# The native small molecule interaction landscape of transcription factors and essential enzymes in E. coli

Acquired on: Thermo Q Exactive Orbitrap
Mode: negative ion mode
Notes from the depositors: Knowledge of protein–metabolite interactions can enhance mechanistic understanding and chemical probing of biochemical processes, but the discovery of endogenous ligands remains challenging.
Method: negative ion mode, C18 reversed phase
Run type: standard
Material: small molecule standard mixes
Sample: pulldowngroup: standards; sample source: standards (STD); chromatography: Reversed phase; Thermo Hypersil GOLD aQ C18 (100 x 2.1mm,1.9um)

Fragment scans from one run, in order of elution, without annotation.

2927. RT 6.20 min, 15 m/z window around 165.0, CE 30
```
pk 68.99 1000
pk 86.99 48
pk 90.97 73
pk 102.99 537
pk 103.99 83
pk 104.99 324
pk 118.96 717
pk 130.98 636
pk 131.98 90
pk 132.98 808
pk 136.93 87
pk 138.93 39
pk 146.96 342
pk 160.98 35
```

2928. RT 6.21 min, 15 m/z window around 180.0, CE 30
```
pk 118.96 566
pk 146.96 1000
pk 174.96 56
```

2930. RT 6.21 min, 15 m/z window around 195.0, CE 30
```
pk 57.03 127
pk 59.01 98
pk 61.99 927
pk 118.97 94
pk 125.10 93
pk 147.03 566
pk 150.94 170
pk 154.95 247
pk 155.11 134
pk 159.03 103
pk 160.98 361
pk 168.95 364
pk 168.96 1000
pk 169.96 103
pk 173.05 204
pk 178.93 147
pk 182.98 202
pk 189.07 310
```

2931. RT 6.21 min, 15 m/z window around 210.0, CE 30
```
pk 102.99 60
pk 118.96 48
pk 130.98 72
pk 134.96 74
pk 144.01 299
pk 152.97 153
pk 162.95 111
pk 168.96 66
pk 174.99 59
pk 180.96 1000
pk 181.97 170
pk 182.96 217
pk 182.98 84
pk 188.97 89
pk 197.99 232
pk 204.03 327
pk 207.01 102
pk 208.96 61
```

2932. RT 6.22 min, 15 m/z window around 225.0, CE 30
```
pk 102.99 153
pk 130.98 270
pk 132.98 120
pk 146.96 114
pk 152.97 101
pk 158.98 128
pk 160.98 102
pk 166.99 230
pk 174.99 113
pk 178.93 327
pk 180.96 508
pk 188.97 260
pk 194.98 651
pk 195.98 119
pk 196.94 1000
pk 196.98 105
pk 196.99 133
pk 224.94 108
```

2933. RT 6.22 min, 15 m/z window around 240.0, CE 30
```
pk 87.01 183
pk 89.01 188
pk 102.99 858
pk 117.00 245
pk 130.98 872
pk 146.96 700
pk 158.98 231
pk 174.95 532
pk 178.93 208
pk 188.97 467
pk 190.97 231
pk 196.94 1000
pk 202.99 226
pk 204.95 197
pk 210.96 537
pk 216.97 715
pk 217.97 182
pk 218.97 324
```

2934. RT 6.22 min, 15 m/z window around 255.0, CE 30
```
pk 89.01 52
pk 102.99 319
pk 103.99 46
pk 117.00 220
pk 120.95 54
pk 130.98 451
pk 131.98 65
pk 132.98 78
pk 145.00 50
pk 146.96 79
pk 158.98 115
pk 174.99 45
pk 188.97 87
pk 202.99 87
pk 214.99 92
pk 230.98 58
pk 232.95 72
pk 255.23 1000
```

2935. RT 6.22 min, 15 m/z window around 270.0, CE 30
```
pk 61.99 183
pk 96.96 61
pk 102.99 433
pk 104.98 104
pk 114.99 60
pk 117.00 218
pk 118.96 257
pk 130.98 1000
pk 131.98 127
pk 132.98 405
pk 146.96 819
pk 158.98 459
pk 159.98 71
pk 160.98 239
pk 174.96 460
pk 192.93 80
pk 220.93 177
pk 248.92 181
```

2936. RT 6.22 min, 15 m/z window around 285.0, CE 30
```
pk 61.99 38
pk 102.99 72
pk 114.99 35
pk 118.96 171
pk 130.98 366
pk 131.98 63
pk 132.98 191
pk 146.96 1000
pk 158.98 190
pk 160.98 134
pk 174.95 797
pk 220.93 52
pk 248.92 50
pk 276.92 81
pk 281.25 41
pk 283.26 78
```

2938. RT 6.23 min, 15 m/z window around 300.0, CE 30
```
pk 118.96 154
pk 146.96 1000
pk 174.95 755
```

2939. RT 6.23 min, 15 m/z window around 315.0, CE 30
```
pk 61.99 322
pk 96.96 63
pk 99.04 72
pk 118.96 143
pk 122.96 94
pk 146.96 606
pk 150.95 301
pk 160.98 71
pk 163.95 64
pk 174.95 334
pk 178.95 204
pk 183.01 572
pk 191.94 138
pk 220.93 90
pk 236.91 169
pk 264.90 162
pk 311.17 1000
pk 312.17 185
```

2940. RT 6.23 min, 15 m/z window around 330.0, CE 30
```
pk 57.03 53
pk 74.99 56
pk 87.01 74
pk 93.00 58
pk 146.96 86
pk 183.01 652
pk 184.02 86
pk 220.93 60
pk 236.91 100
pk 264.90 68
pk 294.94 58
pk 311.28 67
pk 325.18 1000
pk 326.19 231
pk 327.18 64
pk 327.31 186
pk 329.29 234
pk 330.29 58
```
